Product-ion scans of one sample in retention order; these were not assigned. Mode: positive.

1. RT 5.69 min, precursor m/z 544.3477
544.350;46% 542.327;12% 499.290;4% 485.264;5% 483.259;5% 260.094;4% 248.126;5% 188.955;6% 185.077;7% 184.077;100% 146.980;6% 135.120;7% 129.082;6% 86.100;6%

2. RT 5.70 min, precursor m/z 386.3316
386.333;100% 384.313;46% 355.210;6% 341.002;5% 327.255;14% 288.087;7% 272.127;5% 248.118;4% 247.115;5% 225.224;6% 217.198;5% 203.061;5% 201.171;5% 179.009;5% 173.096;6% 163.166;6% 159.120;4% 120.088;5% 112.990;6% 109.104;8% 97.104;5% 85.030;66%

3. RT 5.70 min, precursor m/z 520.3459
520.347;45% 185.081;5% 184.077;100%

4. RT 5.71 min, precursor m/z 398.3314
398.335;100% 396.314;72% 357.031;12% 353.221;11% 347.207;8% 343.116;7% 339.261;16% 325.143;7% 310.194;8% 241.079;7% 225.950;8% 219.200;9% 189.010;16% 176.011;10% 135.121;10% 133.062;8% 123.121;8% 121.105;14% 119.092;10% 109.068;8% 97.101;14% 85.030;50%

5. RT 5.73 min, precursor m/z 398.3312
398.332;100% 396.708;7% 396.319;31% 384.296;7% 382.318;6% 381.010;8% 338.236;6% 335.040;6% 329.224;8% 327.195;7% 311.182;7% 248.915;6% 219.216;6% 147.080;7% 139.117;9% 133.980;6% 123.085;7% 109.103;6% 107.088;7% 105.061;6% 105.036;7% 85.031;48%

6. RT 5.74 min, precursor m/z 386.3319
386.330;100% 384.316;19% 384.229;4% 372.218;3% 367.309;3% 348.112;2% 331.903;3% 327.255;2% 327.231;2% 287.160;3% 271.165;2% 251.125;3% 233.122;5% 226.230;5% 225.225;3% 216.023;3% 147.122;5% 144.105;4% 133.068;15% 109.102;5% 97.104;3% 85.030;40%

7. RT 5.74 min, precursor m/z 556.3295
556.329;72% 538.324;12% 524.332;8% 524.183;10% 505.037;10% 462.270;8% 450.967;10% 433.704;9% 379.220;9% 334.382;7% 313.284;32% 263.872;11% 255.165;9% 253.205;8% 225.100;8% 191.014;8% 165.095;7% 164.094;14% 146.085;100% 130.053;9% 95.088;8% 86.060;23%

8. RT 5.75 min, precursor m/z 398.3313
398.329;100% 396.320;13% 354.200;8% 347.000;5% 337.238;10% 325.125;5% 310.958;6% 293.179;5% 284.092;5% 262.934;6% 249.085;5% 199.767;6% 173.049;6% 169.057;6% 167.142;5% 165.005;5% 144.105;4% 132.017;5% 123.083;5% 97.094;4% 86.035;9% 85.031;38%

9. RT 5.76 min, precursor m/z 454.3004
454.299;6% 315.289;5% 314.281;27% 313.278;100% 311.260;22% 216.065;6%

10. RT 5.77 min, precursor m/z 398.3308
398.330;100% 396.315;22% 376.167;6% 369.196;5% 352.931;5% 339.255;8% 337.175;6% 337.028;5% 318.112;5% 290.158;6% 261.141;6% 230.111;4% 144.106;6% 132.928;4% 123.115;5% 122.029;6% 121.104;7% 119.085;4% 107.086;5% 86.100;5% 85.030;36% 79.059;5%

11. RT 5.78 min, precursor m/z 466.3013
466.297;65% 464.346;7% 448.286;26% 445.674;7% 423.142;6% 421.364;6% 405.243;12% 403.225;8% 349.088;7% 326.281;39% 325.279;100% 294.284;9% 233.229;12% 219.143;6% 216.067;19% 173.024;9% 135.122;7% 129.073;7% 122.032;7% 109.100;6% 93.072;8% 83.089;6%

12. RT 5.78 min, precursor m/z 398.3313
398.328;100% 396.310;45% 396.207;6% 396.020;7% 387.261;5% 379.157;8% 378.162;6% 339.264;8% 336.270;6% 312.207;6% 302.207;6% 264.936;5% 253.034;7% 189.181;5% 147.132;8% 144.089;5% 136.935;6% 133.110;6% 133.063;9% 95.083;6% 85.031;27% 74.963;7%

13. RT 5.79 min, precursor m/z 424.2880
424.288;100% 422.336;32% 406.277;9% 383.238;5% 374.118;5% 367.188;4% 363.258;5% 360.192;5% 353.212;6% 339.132;4% 335.189;4% 331.065;4% 330.227;5% 312.138;6% 277.154;9% 270.284;18% 253.288;8% 252.271;28% 225.228;4% 182.036;5% 155.017;5% 85.030;4%

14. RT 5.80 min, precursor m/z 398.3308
398.331;100% 396.319;12% 396.270;3% 391.680;3% 391.173;3% 373.406;4% 365.398;3% 359.245;4% 339.252;7% 317.125;4% 280.085;3% 265.207;3% 258.116;4% 256.142;3% 255.995;4% 167.073;3% 161.143;3% 141.105;3% 133.065;6% 123.122;3% 86.087;4% 85.031;33%

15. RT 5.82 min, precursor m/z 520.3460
520.347;100% 503.343;3% 502.342;4% 337.276;3% 185.078;4% 184.077;57% 125.002;4% 104.109;26%

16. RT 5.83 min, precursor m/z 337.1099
337.113;100% 335.179;5% 334.885;7% 331.219;4% 328.997;5% 318.157;4% 310.924;6% 273.149;7% 261.090;10% 256.990;4% 256.887;4% 236.091;5% 221.041;5% 214.967;8% 210.126;4% 207.134;9% 175.155;5% 167.072;5% 166.913;4% 149.103;4% 91.054;4% 76.023;4%

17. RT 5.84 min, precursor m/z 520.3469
520.346;100% 502.334;5% 337.277;2% 185.083;3% 184.076;60% 125.003;7% 104.110;21% 86.098;5%

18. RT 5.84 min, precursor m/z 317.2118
317.215;100% 315.197;5% 307.218;5% 280.175;7% 280.145;5% 261.122;5% 255.119;5% 231.181;5% 228.988;5% 203.120;5% 184.055;32% 183.031;5% 173.029;5% 161.105;4% 149.058;5% 147.031;8% 140.032;8% 128.982;5% 127.147;4% 121.070;4% 103.025;5% 102.017;5%

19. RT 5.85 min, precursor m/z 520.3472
520.348;100% 502.339;3% 258.117;3% 185.080;2% 184.077;50% 125.002;6% 104.110;23%

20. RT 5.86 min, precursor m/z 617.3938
617.396;100% 558.016;3% 540.016;11% 526.349;6% 525.334;6% 522.247;3% 478.007;4% 476.000;4% 457.989;3% 455.993;3% 413.980;5% 393.986;3% 331.956;4% 278.096;6% 277.091;12% 246.930;4% 245.941;6% 243.949;6% 241.950;3% 232.928;3% 220.043;4% 166.010;3%

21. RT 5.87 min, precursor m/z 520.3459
520.347;100% 502.342;3% 337.279;3% 258.116;3% 185.079;4% 184.077;66% 125.002;4% 104.109;27% 86.098;4%

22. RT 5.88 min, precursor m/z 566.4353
566.437;88% 539.443;7% 538.437;14% 454.354;14% 453.349;54% 425.352;8% 341.268;10% 340.267;53% 295.242;12% 267.251;9% 228.184;14% 227.180;100% 199.185;70% 104.110;6% 86.098;17%

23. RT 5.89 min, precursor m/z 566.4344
566.437;87% 539.441;5% 538.439;11% 481.344;5% 454.359;27% 453.347;71% 425.365;6% 341.269;15% 340.270;38% 295.241;6% 229.184;6% 228.184;17% 227.180;100% 200.188;9% 199.184;42% 154.161;5% 86.098;25%

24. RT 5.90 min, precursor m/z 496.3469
496.347;30% 185.082;9% 184.077;100% 125.004;7%

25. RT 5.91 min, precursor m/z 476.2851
476.285;47% 434.244;5% 433.238;31% 339.295;100% 337.275;8% 313.278;11% 308.299;5% 149.134;5%

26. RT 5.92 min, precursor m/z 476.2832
476.286;31% 433.236;19% 388.234;5% 353.273;4% 339.295;100% 337.284;5% 314.285;4% 313.271;5% 308.304;4% 109.104;7% 95.088;4% 83.087;5% 81.070;4%

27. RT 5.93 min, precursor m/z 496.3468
496.347;39% 185.080;7% 184.077;100% 125.003;4%

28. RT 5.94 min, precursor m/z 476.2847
476.286;75% 434.236;9% 433.238;29% 388.239;5% 340.304;5% 339.295;100% 313.280;9% 93.075;5% 91.056;5%

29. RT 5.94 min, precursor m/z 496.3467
496.348;40% 185.081;6% 184.077;100% 125.003;4%

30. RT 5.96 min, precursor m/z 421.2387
421.239;100% 419.188;10% 419.147;2% 381.246;1% 375.239;1% 356.223;2% 355.219;3% 337.208;4% 323.007;1% 322.144;1% 321.149;14% 312.152;1% 304.936;1% 279.084;1% 254.239;1% 227.163;1% 221.057;4% 203.047;6% 155.015;1% 146.984;10% 86.074;1% 85.031;5%

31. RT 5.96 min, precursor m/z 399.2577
399.257;62% 397.346;13% 397.300;67% 357.175;10% 356.228;9% 355.219;28% 341.270;9% 339.258;9% 337.212;19% 311.726;7% 299.167;100% 299.128;12% 296.300;11% 243.102;9% 199.081;74% 149.140;7% 149.105;9% 143.016;6% 119.089;25% 101.098;24% 85.031;57% 83.088;7%

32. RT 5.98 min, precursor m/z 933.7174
637.470;9% 636.469;39% 635.464;100% 373.231;9% 356.224;19% 355.222;97% 343.228;9% 338.214;10% 337.210;51% 319.201;8% 261.107;7% 243.095;6%

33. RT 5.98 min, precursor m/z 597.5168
282.255;21% 281.253;100% 264.244;16% 263.242;82% 246.234;6% 245.231;23% 225.191;7% 211.175;8% 199.173;6% 197.159;7% 193.162;9% 185.158;8% 183.141;5% 179.148;7% 171.140;6% 165.131;7% 161.136;5% 139.151;7% 125.135;15% 111.119;18% 97.104;18% 83.088;12%

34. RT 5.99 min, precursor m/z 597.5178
282.256;24% 281.253;100% 264.245;16% 263.242;77% 246.232;6% 245.231;19% 225.190;9% 211.174;12% 199.173;8% 197.160;8% 185.159;8% 181.163;6% 179.146;7% 171.145;6% 169.126;7% 149.135;6% 139.151;6% 125.137;15% 111.119;12% 109.103;10% 97.105;13% 83.088;10%

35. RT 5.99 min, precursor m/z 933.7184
637.468;11% 636.468;41% 635.465;100% 373.232;9% 356.225;16% 355.221;80% 343.230;6% 338.213;9% 337.211;42% 319.201;7% 261.107;6%

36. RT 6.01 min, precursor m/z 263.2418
263.242;100% 248.879;8% 245.234;55% 242.144;9% 232.962;8% 179.188;20% 179.145;12% 172.959;8% 165.177;10% 154.954;11% 149.137;15% 140.987;14% 133.105;21% 124.122;16% 123.117;22% 120.926;7% 109.106;8% 107.089;10% 96.087;7% 95.090;21% 91.056;8% 81.072;10%

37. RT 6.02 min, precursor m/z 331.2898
314.280;14% 313.281;63% 312.259;10% 257.252;12% 240.243;8% 239.244;100% 239.212;8% 222.239;14% 156.041;5% 129.102;6% 123.120;10% 113.100;5% 109.104;29% 96.092;6% 95.088;9% 93.072;6% 86.110;10% 85.103;22% 83.088;18% 81.071;8% 76.042;7% 75.047;6%

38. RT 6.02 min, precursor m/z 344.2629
344.261;100% 339.243;4% 331.207;5% 315.712;6% 315.147;8% 311.189;5% 299.316;5% 275.016;4% 266.149;4% 246.993;5% 240.138;4% 205.994;4% 189.141;4% 165.095;4% 163.083;8% 151.036;4% 147.033;5% 138.027;4% 123.045;4% 118.926;5% 117.041;7% 85.031;13%

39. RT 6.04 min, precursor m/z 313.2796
313.281;100% 311.259;10% 311.223;13% 294.248;14% 293.213;9% 285.304;10% 279.233;10% 277.160;11% 257.249;7% 255.234;10% 255.137;10% 228.968;8% 223.055;9% 189.985;9% 185.072;11% 184.078;11% 181.159;8% 119.928;8% 98.976;7% 95.088;9% 85.033;7% 76.045;7%

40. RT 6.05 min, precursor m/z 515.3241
515.325;100% 513.819;11% 513.309;9% 496.348;3% 485.787;4% 478.349;4% 478.270;3% 460.249;9% 459.254;71% 415.233;4% 334.969;4% 314.276;3% 314.222;4% 313.286;20% 239.239;4% 216.980;3% 184.078;10% 180.959;4% 146.985;25% 140.071;5% 104.110;56% 86.099;6%

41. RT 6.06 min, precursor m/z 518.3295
518.330;100% 516.326;8% 515.825;18% 515.323;22% 461.261;3% 460.259;17% 459.256;72% 314.285;4% 313.281;13% 184.077;26% 146.986;15% 105.112;3% 104.110;51% 86.099;10%

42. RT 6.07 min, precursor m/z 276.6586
272.217;38% 268.151;100% 258.114;27% 224.102;31% 222.122;49% 210.971;65% 207.124;49% 199.980;36% 198.982;44% 197.982;27% 192.960;43% 184.078;75% 180.961;26% 172.952;38% 170.913;26% 149.016;37% 131.004;26% 125.004;30% 118.921;31% 104.108;51% 96.070;38% 83.089;31%

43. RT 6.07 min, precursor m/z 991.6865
991.684;52% 518.331;9% 497.351;34% 496.349;100% 478.340;9% 459.255;4% 313.277;4% 258.114;4% 185.080;7% 184.077;89% 104.110;12%

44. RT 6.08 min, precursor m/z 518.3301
518.330;100% 516.325;5% 515.824;13% 515.322;18% 478.336;3% 461.264;3% 460.260;11% 459.257;55% 314.282;3% 313.281;9% 184.078;18% 146.985;9% 105.112;5% 104.110;52% 86.098;10%

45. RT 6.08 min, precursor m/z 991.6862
991.686;50% 518.333;7% 498.356;5% 497.352;27% 496.349;100% 478.341;5% 185.081;5% 184.078;69% 104.110;11%

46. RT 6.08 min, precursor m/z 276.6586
272.992;22% 268.300;15% 268.141;19% 267.856;16% 247.117;14% 246.994;24% 240.106;24% 238.188;20% 202.971;22% 184.078;97% 180.953;14% 173.045;14% 172.965;18% 162.948;14% 149.027;100% 145.069;17% 136.937;33% 131.004;16% 130.031;19% 123.124;14% 113.996;18% 104.109;56%

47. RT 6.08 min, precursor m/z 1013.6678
1013.669;52% 1011.670;5% 1011.165;5% 519.335;23% 518.331;100% 496.344;11% 461.258;5% 460.260;17% 459.257;70% 313.281;7% 184.076;14% 146.985;5% 104.110;23%

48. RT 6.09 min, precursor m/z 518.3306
518.330;100% 516.326;5% 515.825;12% 515.323;15% 478.335;3% 461.264;2% 460.261;12% 459.255;50% 313.279;9% 184.078;19% 146.984;8% 104.110;37% 86.098;7%

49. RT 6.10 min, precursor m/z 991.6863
991.689;51% 518.329;4% 497.350;25% 496.350;100% 478.337;7% 313.280;4% 185.080;4% 184.078;71% 104.110;12%

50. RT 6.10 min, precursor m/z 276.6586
269.157;24% 268.151;21% 267.862;30% 256.008;20% 255.006;18% 246.158;18% 239.238;23% 216.974;18% 194.977;22% 192.962;31% 184.078;100% 169.048;24% 167.049;26% 167.025;21% 149.028;91% 139.031;54% 136.935;42% 131.008;17% 121.028;23% 118.928;18% 104.110;54% 95.088;19%

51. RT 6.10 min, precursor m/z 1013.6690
1013.670;53% 1011.661;7% 1011.172;9% 1010.660;10% 520.337;5% 519.334;27% 518.330;100% 496.350;9% 460.259;20% 459.257;81% 313.279;11% 184.077;16% 146.986;5% 104.110;22%

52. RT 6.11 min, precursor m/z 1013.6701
1013.669;44% 1011.682;5% 1011.156;6% 1010.663;6% 519.337;20% 518.330;100% 496.352;10% 460.261;18% 459.256;66% 313.281;11% 184.077;15% 146.984;4% 104.110;33%

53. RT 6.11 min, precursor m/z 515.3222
515.323;50% 460.262;15% 459.257;100% 313.280;15% 184.078;6% 146.986;14% 104.110;58% 86.100;7%

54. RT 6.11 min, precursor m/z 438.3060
438.304;100% 436.366;3% 421.303;5% 420.290;5% 408.768;2% 395.260;6% 364.273;4% 345.112;3% 299.249;3% 289.098;3% 285.299;3% 284.302;24% 276.257;2% 270.242;3% 267.293;9% 266.289;49% 167.157;2% 155.015;8% 143.034;2% 137.138;3% 104.110;3% 84.083;3%

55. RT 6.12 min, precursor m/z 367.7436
332.226;6% 331.223;11% 314.070;6% 297.172;13% 286.166;37% 285.875;6% 277.161;100% 276.897;7% 276.163;7% 275.158;23% 268.157;11% 265.141;6% 244.035;7% 243.263;6% 240.108;6% 228.984;13% 198.973;11% 184.078;20% 167.050;11% 154.947;10% 105.112;5% 104.112;9%

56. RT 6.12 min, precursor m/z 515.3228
515.324;55% 513.819;5% 478.339;4% 460.261;16% 459.257;100% 313.280;19% 184.078;5% 146.987;17% 104.110;53% 86.099;9%

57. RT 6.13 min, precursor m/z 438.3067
438.306;100% 436.349;2% 421.300;2% 420.289;5% 395.248;2% 364.265;3% 329.274;3% 299.272;3% 285.317;2% 284.299;14% 276.160;3% 275.163;3% 267.294;7% 266.290;40% 257.134;3% 227.219;2% 198.056;5% 184.083;5% 155.015;10% 142.034;6% 112.112;2% 97.107;3%

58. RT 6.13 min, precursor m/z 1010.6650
519.335;20% 518.332;100% 515.326;7% 496.350;6% 460.262;9% 459.255;38% 313.281;7% 104.110;18%

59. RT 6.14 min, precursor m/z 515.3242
515.325;100% 513.824;14% 478.337;4% 460.261;14% 459.257;94% 313.281;16% 184.079;6% 146.986;15% 104.110;74% 86.100;9%

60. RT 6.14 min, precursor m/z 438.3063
438.306;100% 423.363;3% 421.298;5% 420.305;5% 395.274;4% 385.239;3% 364.266;7% 357.209;4% 357.164;3% 299.266;4% 284.302;13% 275.161;5% 267.294;16% 266.290;51% 198.058;5% 155.013;7% 142.030;10% 140.073;4% 125.023;3% 97.102;5% 95.094;3% 83.088;3%

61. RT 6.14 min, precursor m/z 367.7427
331.215;39% 313.209;25% 297.175;35% 286.930;13% 286.175;26% 277.794;14% 277.162;100% 275.158;47% 228.988;28% 198.971;18% 190.967;19% 184.078;61% 180.961;19% 167.026;19% 162.952;20% 158.042;13% 157.974;13% 118.927;16% 117.076;14% 109.109;13% 106.973;14% 104.110;23%

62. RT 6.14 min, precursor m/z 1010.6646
520.339;6% 519.335;30% 518.332;100% 515.329;8% 460.262;8% 459.257;38% 313.278;6% 104.110;13%

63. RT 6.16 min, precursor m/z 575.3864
575.386;100% 555.302;5% 518.332;2% 515.332;2% 314.285;5% 313.280;37% 313.227;2% 155.015;5%

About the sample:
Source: Homo sapiens
Mass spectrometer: impact
Method: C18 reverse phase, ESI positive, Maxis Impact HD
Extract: ethanol-water (9:1)
Clinical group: healthy
Material: feces
Time: day 12
Data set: Malawi Legume Study
Tags: Stool, metabolomics
